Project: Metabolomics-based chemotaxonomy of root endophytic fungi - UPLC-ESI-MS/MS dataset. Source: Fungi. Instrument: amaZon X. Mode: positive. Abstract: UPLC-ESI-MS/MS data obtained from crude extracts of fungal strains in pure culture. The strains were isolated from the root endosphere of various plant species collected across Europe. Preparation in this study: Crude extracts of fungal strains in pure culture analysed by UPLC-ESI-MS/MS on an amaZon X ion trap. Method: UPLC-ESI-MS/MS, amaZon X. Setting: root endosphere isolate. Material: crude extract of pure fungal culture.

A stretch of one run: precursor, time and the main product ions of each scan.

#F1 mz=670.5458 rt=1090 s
650.6592: 100; 434.6938: 96; 651.6984: 45; 435.1978: 41; 659.2790: 28;
570.7476: 26; 435.6847: 24; 659.8200: 21; 571.2298: 18; 660.4611: 17;
360.1837: 15; 628.7296: 13; 425.7296: 13; 658.9210: 13; 652.7010: 12;
648.7336: 12; 433.7571: 11; 661.2493: 11; 658.7272: 10; 433.2099: 10;
648.2603: 9; 660.1485: 9

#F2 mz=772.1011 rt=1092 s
609.1323: 100; 610.1288: 71; 742.2228: 39; 413.0918: 34; 757.2361: 31;
754.3455: 26; 598.1139: 26; 724.2025: 22; 725.1713: 18; 596.1490: 18;
562.1349: 16; 415.1083: 13; 607.1389: 12; 743.2139: 11; 608.1053: 10;
624.1245: 9; 599.1622: 9; 611.1091: 9; 753.3591: 9; 398.1164: 8;
727.2294: 8; 755.2957: 8

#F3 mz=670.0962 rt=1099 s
650.6611: 100; 434.6844: 57; 651.6241: 35; 433.7021: 29; 435.2011: 28;
660.0126: 26; 658.7852: 25; 628.6454: 24; 433.2086: 23; 360.1909: 21;
648.8753: 20; 660.6221: 18; 569.7644: 17; 658.0356: 15; 659.2291: 14;
659.5220: 13; 661.2644: 13; 663.3806: 12; 648.0215: 11; 570.7541: 10;
413.0569: 9; 659.7422: 9

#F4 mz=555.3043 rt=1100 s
455.2530: 100; 525.1080: 57; 511.1309: 49; 509.0235: 35; 534.7677: 33;
467.2297: 32; 536.2095: 28; 539.1079: 28; 508.6543: 24; 535.2333: 24;
532.1791: 22; 249.0530: 22; 531.5215: 22; 456.1711: 21; 532.7020: 21;
316.1139: 20; 495.9749: 19; 265.1781: 19; 382.1021: 19; 438.9906: 19;
289.9280: 18; 465.3334: 18

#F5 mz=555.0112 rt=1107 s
455.1440: 100; 511.1356: 72; 456.0760: 67; 492.9640: 58; 552.6792: 57;
492.5565: 50; 537.0565: 47; 361.8784: 47; 531.6949: 43; 422.1992: 41;
509.1426: 40; 475.2343: 39; 498.7107: 39; 497.4033: 39; 538.0166: 38;
516.6157: 38; 510.0716: 35; 362.9176: 34; 363.8564: 34; 315.0843: 33;
438.3314: 31; 495.8364: 31

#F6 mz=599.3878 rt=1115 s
555.2332: 100; 579.7591: 59; 583.1144: 59; 513.2456: 55; 552.5741: 49;
508.9912: 46; 582.2542: 40; 540.6384: 39; 544.2476: 39; 581.1881: 38;
567.1473: 35; 537.1200: 33; 388.8031: 32; 502.2069: 32; 577.3931: 26;
551.1731: 26; 570.8419: 25; 525.9907: 23; 373.9590: 22; 567.4957: 22;
552.1490: 22; 499.0843: 21

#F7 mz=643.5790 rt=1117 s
542.7437: 100; 599.1476: 71; 639.5255: 48; 621.2739: 38; 543.6641: 36;
544.7126: 36; 620.5892: 33; 569.5762: 32; 582.5637: 32; 317.1258: 30;
584.4290: 30; 601.9196: 29; 401.7111: 28; 544.5059: 27; 624.9748: 27;
633.4849: 26; 558.8966: 26; 585.4597: 25; 618.4562: 25; 556.5255: 25;
600.9465: 24; 619.3387: 24

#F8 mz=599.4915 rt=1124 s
582.3621: 100; 554.7402: 72; 505.6503: 59; 575.7720: 59; 511.4285: 58;
535.8727: 57; 584.1798: 56; 539.8970: 54; 548.0533: 51; 467.1468: 51;
554.1156: 45; 528.8969: 44; 557.3271: 39; 423.0579: 38; 589.9280: 37;
405.1399: 37; 494.3031: 33; 581.6173: 33; 540.1863: 33; 309.2091: 32;
450.1782: 30; 577.3060: 29

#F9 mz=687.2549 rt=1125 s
361.8612: 100; 678.5617: 86; 669.6048: 50; 643.3609: 50; 669.2405: 49;
613.9417: 46; 668.4473: 39; 649.1804: 38; 613.1389: 34; 587.4644: 31;
431.0840: 31; 665.0674: 30; 644.3019: 30; 608.6831: 28; 640.8656: 28;
612.4019: 27; 615.2787: 27; 581.1633: 26; 211.1781: 25; 611.4755: 25;
610.2841: 24; 218.0846: 24

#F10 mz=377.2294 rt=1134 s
251.1365: 100; 157.0833: 54; 159.0874: 45; 171.0911: 42; 293.1488: 32;
253.1565: 27; 250.0677: 20; 211.0751: 20; 252.1390: 18; 307.1525: 18;
347.2536: 15; 183.2028: 14; 155.0761: 14; 184.9904: 14; 373.4417: 13;
335.2660: 13; 197.1552: 13; 361.0894: 12; 184.0774: 12; 268.8156: 12;
210.0961: 11; 158.0421: 11

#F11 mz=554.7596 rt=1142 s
492.1477: 100; 521.3970: 72; 537.6572: 59; 467.0842: 57; 251.1156: 55;
468.2091: 54; 524.0844: 51; 536.2411: 49; 210.1467: 45; 538.0579: 32;
496.7747: 21; 494.3643: 18; 450.3329: 17; 534.6726: 17; 497.1823: 14;
490.9577: 13; 394.0417: 4; 469.9792: 3

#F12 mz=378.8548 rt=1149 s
253.1449: 100; 171.0418: 99; 309.1731: 63; 159.1234: 52; 295.1522: 47;
157.1308: 41; 254.1116: 30; 185.0325: 28; 251.2066: 27; 128.0102: 24;
172.0420: 23; 143.0261: 21; 213.0831: 20; 271.1402: 20; 296.1786: 20;
146.1493: 19; 201.1268: 19; 231.1762: 18; 279.2880: 17; 237.1468: 17;
150.1878: 16; 186.9942: 16

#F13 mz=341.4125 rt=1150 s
111.0641: 100; 294.8536: 97; 309.8449: 76; 215.1781: 75; 221.0531: 61;
250.3029: 45; 121.1153: 44; 312.0548: 42; 280.1160: 34; 122.8658: 31;
322.9155: 29; 209.0209: 29; 123.1025: 25; 265.2132: 25; 300.1469: 20;
251.0210: 18; 210.0841: 18; 294.1775: 18; 167.0818: 17; 210.8949: 15;
313.8343: 15; 135.0154: 12

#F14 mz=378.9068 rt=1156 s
253.1501: 100; 295.2637: 53; 309.1742: 48; 145.0806: 37; 171.1025: 32;
199.1657: 32; 159.0882: 30; 267.2045: 28; 213.1624: 26; 238.9491: 26;
254.1435: 21; 157.0372: 18; 296.2057: 18; 252.2766: 17; 239.1193: 17;
307.1514: 16; 250.9946: 16; 217.1049: 16; 185.0092: 15; 211.2031: 15;
271.2316: 14; 308.2185: 14

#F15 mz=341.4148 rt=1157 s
123.0796: 100; 285.0667: 83; 165.2092: 81; 312.0531: 58; 215.1156: 55;
267.1489: 52; 109.0159: 46; 315.0531: 44; 139.1472: 42; 305.2967: 36;
277.1779: 36; 135.0840: 34; 295.0546: 28; 269.0212: 26; 119.0473: 19;
149.1466: 18; 151.0301: 17; 293.8029: 16; 151.1803: 15; 329.2083: 14;
238.1464: 13; 322.7392: 12
